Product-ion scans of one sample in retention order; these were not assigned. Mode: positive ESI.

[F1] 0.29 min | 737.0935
116.069 330
540.005 32
622.029 999
623.033 148
624.033 21

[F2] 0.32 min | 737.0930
97.027 61
115.039 44
116.069 251
117.053 20
133.048 28
135.064 165
145.048 25
153.075 619
154.078 38
157.047 23
211.059 35
229.067 34
231.085 33
255.049 109
265.091 22
269.066 26
273.058 27
285.116 21
540.001 31
622.029 999
623.034 151

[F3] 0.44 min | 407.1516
154.996 30
174.988 36
189.006 52
204.976 40
228.981 44
229.036 38
231.010 31
231.082 338
232.086 30
235.011 52
244.119 49
275.114 38
405.130 32
407.150 999

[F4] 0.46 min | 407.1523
131.000 46
155.051 27
187.976 32
204.975 29
222.989 37
223.011 36
230.968 31
231.081 216
275.103 31
407.152 999

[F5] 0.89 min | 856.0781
235.057 999
236.061 106
237.111 42
622.031 52
644.017 226
645.020 87

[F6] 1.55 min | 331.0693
84.994 70
96.997 71
103.004 68
110.974 258
112.991 67
128.985 117
133.019 53
136.087 58
138.969 271
140.983 81
141.020 146
146.973 51
156.980 280
164.939 59
164.983 81
174.990 76
177.040 69
182.950 159
183.064 66
184.948 83
185.012 999
185.042 49
186.010 83
193.001 138
203.022 988
204.023 74
210.927 81
221.033 483

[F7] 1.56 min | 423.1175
123.010 28
131.001 125
156.979 40
174.988 40
177.042 61
185.011 808
186.009 40
191.028 40
203.020 999
221.032 732
222.037 76
231.014 87
239.042 57
249.030 111
277.058 825
278.061 91
279.063 27
279.118 66
285.032 27
295.070 36
331.070 130

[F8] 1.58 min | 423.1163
131.001 159
138.968 38
141.020 30
147.048 26
156.981 60
169.044 30
177.045 28
184.924 26
185.011 869
186.019 27
203.021 999
204.022 52
221.032 467
223.031 25
231.016 118
239.046 27
249.028 86
250.969 29
275.120 27
277.058 806
278.060 41
295.070 52
331.068 130
349.085 43

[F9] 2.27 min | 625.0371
393.969 25
455.986 21
475.993 21
477.989 42
540.006 112
558.016 37
622.029 999
623.032 186

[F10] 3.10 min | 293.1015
103.053 101
111.043 56
123.042 295
127.037 28
131.048 41
139.038 999
140.042 70
147.045 26
149.059 65
153.053 106
165.053 21

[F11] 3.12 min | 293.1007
95.049 30
103.052 42
111.043 28
123.042 285
124.045 23
127.039 25
131.048 103
137.058 26
139.038 999
140.041 79
149.059 101
153.053 92
165.053 29

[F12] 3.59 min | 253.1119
113.062 58
119.060 76
133.076 120
137.092 65
139.074 57
145.099 62
146.083 55
147.090 829
148.094 83
151.110 75
161.070 54
161.106 940
162.111 212
163.117 58
165.101 55
175.086 200
189.101 139
193.090 65
195.097 59
207.110 999
208.116 123
217.096 200
235.105 976
236.112 89

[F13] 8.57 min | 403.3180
95.085 88
97.063 82
109.063 47
123.041 103
123.080 120
125.060 81
125.094 51
137.057 115
157.085 58
169.084 56
179.065 50
181.079 65
193.080 53
197.076 82
209.074 51
255.119 83
277.139 53
311.288 72
359.246 70
401.296 57
403.316 999

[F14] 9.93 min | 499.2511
121.061 198
123.040 999
123.079 194
137.056 450
139.073 129
153.052 154
165.049 154
177.085 128
179.068 279
179.102 163
181.082 454
193.083 345
195.099 263
197.078 235
209.079 277
211.092 190
223.091 172
235.132 225
237.108 567
251.122 260
253.108 209
255.121 145
267.119 200
283.112 130
295.152 368
311.145 145
497.237 135
499.251 285

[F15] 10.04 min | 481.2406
109.100 158
111.079 140
123.040 820
123.078 278
137.055 145
137.093 145
163.069 166
165.051 285
177.087 226
181.085 206
191.068 162
193.084 188
195.099 183
209.078 373
221.114 216
223.091 274
224.118 176
225.122 146
235.129 205
237.110 681
254.151 148
277.137 260
279.120 152
293.131 197
295.113 151
295.148 177
479.278 999
481.240 226

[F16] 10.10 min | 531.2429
113.057 160
123.041 999
123.078 283
137.057 491
164.079 148
179.065 221
179.104 261
181.084 268
193.082 375
195.098 211
197.076 703
209.077 423
211.093 284
217.104 157
237.108 214
251.125 328
253.103 258
267.117 205
269.134 205
271.115 331
277.105 143
279.118 145
283.115 197
311.145 184
329.155 147
473.435 137
529.257 218
529.423 269

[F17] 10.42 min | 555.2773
97.064 292
123.041 999
123.079 193
137.058 480
163.071 219
179.066 418
181.082 340
193.083 271
195.099 405
197.077 337
209.077 485
221.115 270
223.092 261
235.127 236
237.109 794
251.123 435
253.103 311
267.119 208
283.118 191
295.116 401
295.151 439
297.131 230
309.129 235
311.145 481
329.161 232
425.207 206
552.638 214
553.292 259

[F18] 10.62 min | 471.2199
113.059 157
121.060 137
123.041 999
137.053 218
137.095 209
163.070 159
164.078 123
169.087 126
177.089 127
179.065 193
179.103 133
181.081 368
183.062 218
193.084 257
195.096 161
197.075 200
209.077 538
223.093 281
237.111 402
239.083 130
251.087 180
255.120 141
267.121 160
271.113 137
279.119 227
281.135 175
283.112 207
323.145 127

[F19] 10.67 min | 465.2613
95.085 64
106.063 64
123.040 230
123.079 85
123.116 77
124.085 63
134.069 63
137.095 64
177.087 79
179.067 83
179.102 73
181.080 67
193.081 111
209.078 134
210.101 414
211.107 239
212.114 106
237.110 229
254.153 168
267.119 64
277.141 92
303.152 85
407.188 163
408.193 223
409.207 88
463.259 92
463.304 92
465.263 999

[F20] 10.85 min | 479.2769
91.053 141
97.062 141
119.060 95
121.060 90
123.041 220
123.078 94
123.115 89
137.056 94
163.072 100
177.087 71
179.066 115
181.085 115
193.084 95
207.097 71
224.117 396
225.123 231
226.131 106
235.090 94
235.129 74
237.110 188
251.123 111
254.154 176
277.139 77
279.121 109
303.148 101
421.202 102
422.208 128
479.281 999

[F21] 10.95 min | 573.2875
97.064 205
113.058 139
123.042 329
123.080 217
137.056 215
169.084 97
179.067 115
179.105 101
181.083 244
193.083 125
195.099 202
197.078 286
209.075 152
211.094 176
223.096 134
235.129 108
237.109 172
251.124 204
255.122 187
267.118 166
293.138 104
295.149 164
311.146 146
323.145 121
327.140 103
329.153 358
571.505 999
573.295 98

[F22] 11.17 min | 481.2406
91.053 204
97.064 116
109.101 115
121.062 131
123.040 302
123.079 162
124.086 143
137.057 136
137.096 129
153.051 111
179.066 211
181.085 178
193.081 232
209.078 144
209.107 115
224.116 403
225.124 349
226.132 123
235.128 214
237.108 371
251.124 181
267.120 107
279.120 113
293.139 126
295.148 206
422.215 117
479.227 122
479.278 999

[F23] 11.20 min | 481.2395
91.053 173
95.084 106
97.064 165
123.040 381
123.079 111
135.078 105
137.056 148
177.090 172
179.066 187
181.084 185
193.082 237
195.100 154
209.077 116
221.113 149
224.116 300
225.126 324
235.130 197
237.108 357
251.124 159
254.153 120
267.120 164
293.138 129
295.152 174
307.147 106
422.205 146
479.228 145
479.282 999
481.247 131

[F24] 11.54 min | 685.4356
123.039 25
123.079 14
137.055 31
179.068 11
181.082 21
195.099 15
197.077 20
209.077 32
223.092 15
237.109 13
251.123 13
253.102 14
255.118 14
295.152 21
307.150 12
311.147 22
323.144 23
329.156 18
341.156 18
357.151 14
367.170 17
369.154 15
369.186 21
381.190 19
383.165 12
385.183 13
683.592 17
685.435 999

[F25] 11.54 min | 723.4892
123.040 37
123.079 27
197.078 20
237.108 33
323.146 21
383.147 21
439.203 180
440.206 63
495.266 853
496.268 266
497.271 50
551.328 999
552.333 348
553.337 50
607.391 949
608.393 361
609.400 71
663.453 664
664.457 271
665.462 71
685.436 608
686.438 189
687.444 31

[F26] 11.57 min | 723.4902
123.041 41
137.056 28
193.086 23
209.076 25
211.092 40
253.104 25
295.150 22
323.149 30
341.157 22
367.168 24
381.188 23
439.203 189
440.206 51
495.266 870
496.269 260
497.271 41
551.328 999
552.332 388
553.333 51
607.391 964
608.395 352
609.397 77
663.455 544
664.457 291
665.458 62
685.437 585
686.438 187
687.437 22

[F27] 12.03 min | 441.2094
109.099 210
121.062 306
123.040 999
123.080 321
137.057 270
137.095 183
177.087 243
179.066 226
179.103 196
181.084 330
183.060 177
193.082 437
195.098 354
197.077 337
209.077 531
211.092 225
223.091 203
235.127 217
237.110 592
251.088 222
251.126 428
253.104 264
255.118 316
267.118 260
283.115 235
295.151 224
311.141 160
439.230 232

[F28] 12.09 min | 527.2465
121.060 172
123.040 999
137.057 281
153.048 169
177.088 238
179.068 407
181.082 447
193.079 197
195.098 483
197.078 327
209.077 827
211.096 169
223.093 254
235.129 236
237.109 543
239.089 186
251.090 166
251.124 384
253.102 270
265.103 191
267.118 481
281.136 297
283.115 308
295.151 419
297.130 169
307.155 244
325.161 182
525.295 171

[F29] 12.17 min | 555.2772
123.040 826
137.057 437
165.051 275
177.088 237
179.066 407
179.103 263
181.083 568
193.083 656
195.097 469
197.077 401
209.078 709
223.094 437
235.130 313
237.109 999
251.125 416
253.106 424
253.139 252
267.119 380
269.134 255
279.120 232
293.137 211
295.115 450
295.152 494
307.153 235
309.129 253
311.145 709
323.146 239
553.302 258

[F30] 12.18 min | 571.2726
121.061 206
123.041 999
137.057 246
177.087 225
179.066 297
181.082 478
183.061 249
193.082 417
195.098 448
197.076 465
209.078 558
211.093 204
221.113 211
223.095 216
237.108 581
251.124 286
253.103 338
255.118 264
267.118 336
281.133 201
283.114 271
295.151 389
297.129 205
311.147 434
323.146 246
325.160 305
329.154 522
569.291 235

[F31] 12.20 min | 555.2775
123.041 999
137.056 459
163.072 205
165.052 237
177.088 287
179.067 375
181.082 804
193.083 620
195.096 399
197.078 432
209.078 436
223.093 205
235.127 290
237.108 809
251.124 371
253.104 470
255.119 286
267.122 266
277.137 193
283.116 304
293.137 304
295.115 575
295.150 688
307.153 245
309.131 209
309.168 309
311.145 500
555.281 241

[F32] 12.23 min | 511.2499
123.041 999
124.045 165
137.056 316
165.051 213
179.068 293
181.081 453
193.084 303
195.096 279
197.077 202
209.077 604
223.094 332
237.109 620
249.109 188
251.088 187
251.124 397
253.103 240
265.104 230
267.120 721
277.142 165
279.118 218
281.134 252
283.116 323
293.137 171
295.148 171
311.147 224
323.146 250
509.267 302
511.248 198

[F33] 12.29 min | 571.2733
123.040 999
125.018 156
137.057 472
163.072 174
177.087 189
181.083 439
193.081 251
195.099 316
197.077 463
209.077 467
211.095 188
221.113 158
223.095 344
237.109 566
251.126 232
253.102 237
255.121 223
267.119 319
281.132 176
295.113 155
295.151 258
297.128 217
309.129 218
311.145 433
323.148 175
325.160 234
329.157 412
569.297 216

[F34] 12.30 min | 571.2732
121.061 205
123.040 999
137.057 676
165.052 231
179.067 346
181.082 582
195.098 449
197.076 498
209.076 486
221.113 202
223.095 240
237.109 599
251.088 240
251.124 287
253.105 297
255.122 185
267.120 366
283.114 201
293.138 191
295.114 389
295.151 507
309.167 262
311.144 439
323.147 262
325.160 187
327.142 273
329.157 391
341.156 284

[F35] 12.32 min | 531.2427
121.062 170
123.040 999
137.056 696
165.051 302
179.067 276
181.084 558
193.083 211
195.097 335
197.077 785
209.077 526
211.093 289
223.094 173
237.109 482
251.121 165
253.105 206
255.121 335
267.118 185
269.136 164
271.115 476
281.135 162
295.150 197
311.143 163
325.158 190
329.160 153
529.264 262
529.351 252
529.415 281
529.457 184

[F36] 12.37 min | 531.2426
123.040 999
137.056 486
165.051 202
179.067 241
181.082 342
183.061 149
193.083 434
195.098 262
197.078 442
209.077 517
211.091 274
223.092 131
237.107 360
239.123 146
251.089 210
251.125 129
253.102 197
255.119 335
267.120 275
269.135 200
271.113 225
283.115 259
295.151 159
311.147 136
529.255 137
529.372 151
529.417 140
529.462 279

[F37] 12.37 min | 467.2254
123.040 999
137.055 269
179.067 589
179.104 247
181.082 603
193.084 400
195.097 205
197.076 244
205.083 236
207.098 180
209.077 560
219.097 176
221.113 224
223.093 411
235.130 305
237.107 793
249.109 197
251.124 178
265.104 179
267.119 278
277.138 285
279.151 163
293.139 181
295.150 215
309.130 179
351.175 168
465.243 555
467.221 239

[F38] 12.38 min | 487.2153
123.040 930
137.056 506
139.075 120
151.075 118
165.051 181
177.088 166
179.067 175
179.103 126
181.082 344
193.084 353
195.099 183
197.080 601
207.099 124
209.077 999
210.082 137
211.089 146
223.093 382
235.129 176
237.109 239
239.092 131
253.104 217
267.118 339
277.179 125
283.117 261
297.129 138
431.352 152
485.246 135
485.387 128

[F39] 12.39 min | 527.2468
123.040 999
137.056 508
163.072 223
177.087 293
179.068 290
181.082 704
193.084 417
195.100 271
197.078 428
209.076 765
221.112 297
223.093 383
235.130 291
237.108 454
239.087 261
251.125 409
253.104 287
255.118 238
265.101 258
267.120 684
279.122 223
283.113 516
295.152 256
307.149 266
323.145 254
341.155 206
525.260 210
527.252 213

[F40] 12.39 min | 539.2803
121.061 242
123.040 999
137.057 297
165.051 241
181.083 569
193.084 346
195.098 430
197.080 235
209.077 570
221.113 279
223.093 511
235.130 405
237.108 738
251.125 430
253.139 203
277.144 220
279.120 242
279.160 210
281.134 272
282.281 372
293.134 327
293.171 234
295.116 476
295.150 519
309.129 231
351.176 227
537.259 374
537.312 284

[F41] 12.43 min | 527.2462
121.062 240
123.040 999
137.058 376
165.053 199
179.067 470
181.083 505
183.060 246
193.082 347
195.100 327
197.075 371
207.098 227
209.076 817
221.114 210
223.093 303
235.130 237
237.109 595
251.124 371
253.103 259
265.105 241
267.119 679
271.115 210
279.118 272
283.115 296
295.115 248
295.149 297
311.145 197
325.164 305
525.255 202

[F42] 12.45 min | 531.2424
121.062 142
123.041 999
125.019 158
137.057 580
138.062 137
165.052 186
179.066 321
181.083 510
193.083 333
195.098 246
197.077 776
209.078 448
211.093 368
223.093 170
235.129 163
237.109 563
251.123 381
253.104 298
255.120 274
267.120 304
269.135 149
271.114 292
279.121 227
325.161 188
329.157 243
529.257 251
529.421 233
529.455 293

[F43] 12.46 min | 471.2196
123.040 999
137.056 254
139.072 151
164.081 137
165.051 193
179.066 226
181.083 393
193.082 340
195.099 260
197.076 347
207.098 283
209.078 864
210.081 137
211.095 192
221.079 156
223.090 405
235.129 154
237.109 515
239.089 146
251.089 153
251.126 283
253.105 214
265.104 186
267.120 414
283.113 252
323.140 163
469.240 174
471.219 163

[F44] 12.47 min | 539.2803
123.041 999
137.056 458
177.087 338
179.068 464
181.083 454
193.083 586
195.097 300
197.077 364
209.077 770
221.114 362
223.094 421
235.129 438
237.108 652
251.089 245
251.124 510
253.105 266
253.141 232
265.102 340
279.120 467
282.278 422
293.137 299
293.171 280
295.115 614
295.149 357
311.146 307
351.175 239
537.261 527
539.282 446

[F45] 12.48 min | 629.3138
123.040 999
137.055 706
179.066 297
181.083 536
183.065 203
193.081 405
195.099 264
197.078 707
209.077 791
211.095 204
223.092 211
235.129 271
237.109 260
251.125 323
253.104 443
255.120 293
267.118 288
293.132 283
295.116 222
295.151 311
309.167 207
311.145 690
323.146 451
325.160 346
327.142 316
329.157 598
341.158 308
357.149 310

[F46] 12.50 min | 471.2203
121.063 143
123.040 837
137.056 460
163.072 149
165.051 167
179.066 273
181.082 273
193.083 378
195.101 212
197.077 443
207.100 191
209.077 999
221.116 170
223.092 311
235.132 147
237.107 446
239.086 151
251.088 212
251.126 226
253.100 139
265.102 167
267.121 323
271.115 181
281.133 187
283.116 186
309.128 172
311.146 174
469.251 138

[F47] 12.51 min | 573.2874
121.061 231
123.040 999
137.055 863
164.079 265
179.067 377
181.082 626
193.084 246
195.099 485
197.078 722
209.078 771
211.093 455
223.092 376
235.131 258
237.110 709
239.088 256
251.125 637
253.104 250
253.140 251
267.118 371
283.115 262
295.116 265
295.152 483
311.147 458
323.150 240
327.138 235
329.157 664
571.273 232
571.499 299

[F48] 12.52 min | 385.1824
121.060 294
123.040 999
125.020 186
137.057 348
163.073 152
165.052 155
179.066 285
179.102 130
181.081 418
183.061 464
193.082 163
195.097 249
197.076 542
197.114 133
209.077 292
223.093 258
225.073 165
235.131 139
237.110 676
238.116 100
253.101 253
255.119 647
256.122 99
295.151 226
311.144 95
383.236 96
383.281 110
385.182 144

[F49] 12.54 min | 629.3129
123.041 999
137.057 385
179.066 346
181.082 460
193.083 352
195.099 366
197.076 552
209.077 689
211.094 243
223.094 241
237.108 593
239.088 201
253.104 255
255.119 280
267.118 313
269.135 206
295.150 352
311.146 445
313.159 209
323.144 581
325.162 225
327.140 358
329.155 779
341.157 381
345.150 244
357.153 271
627.309 218
629.318 211

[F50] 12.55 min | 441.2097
121.060 222
123.040 999
137.056 368
164.079 184
177.086 230
179.067 352
179.103 144
181.082 337
193.082 491
195.098 250
197.077 390
209.077 650
223.093 308
235.128 253
237.110 726
251.086 167
251.126 340
253.104 185
255.119 176
267.120 278
279.123 137
281.136 162
283.114 141
293.135 170
295.151 331
311.150 176
439.230 196
441.211 187

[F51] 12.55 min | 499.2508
123.040 999
125.019 183
137.056 443
151.071 187
163.072 186
177.087 294
179.066 454
179.103 271
181.084 487
193.082 331
195.099 530
197.077 473
209.078 534
221.113 176
223.092 382
235.129 184
237.109 731
239.089 162
251.125 258
253.105 367
267.118 297
283.116 233
295.150 463
307.151 185
311.146 267
369.186 187
497.238 192
497.268 209

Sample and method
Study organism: Homo sapiens
Instrument: maXis
Study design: A foodomics reference dataset profiling metabolites of many foods, beverages, feces and plasma by untargeted LC-MS/MS. Each run is a different food item, so there is no designed comparison between conditions.
Sample: method: C18 RP-UHPLC, positive polarity, Bruker maXis Impact; material: wine.white; extract: ethanol
Title: CIAO C18-LC-MS/MS Positive Polarity
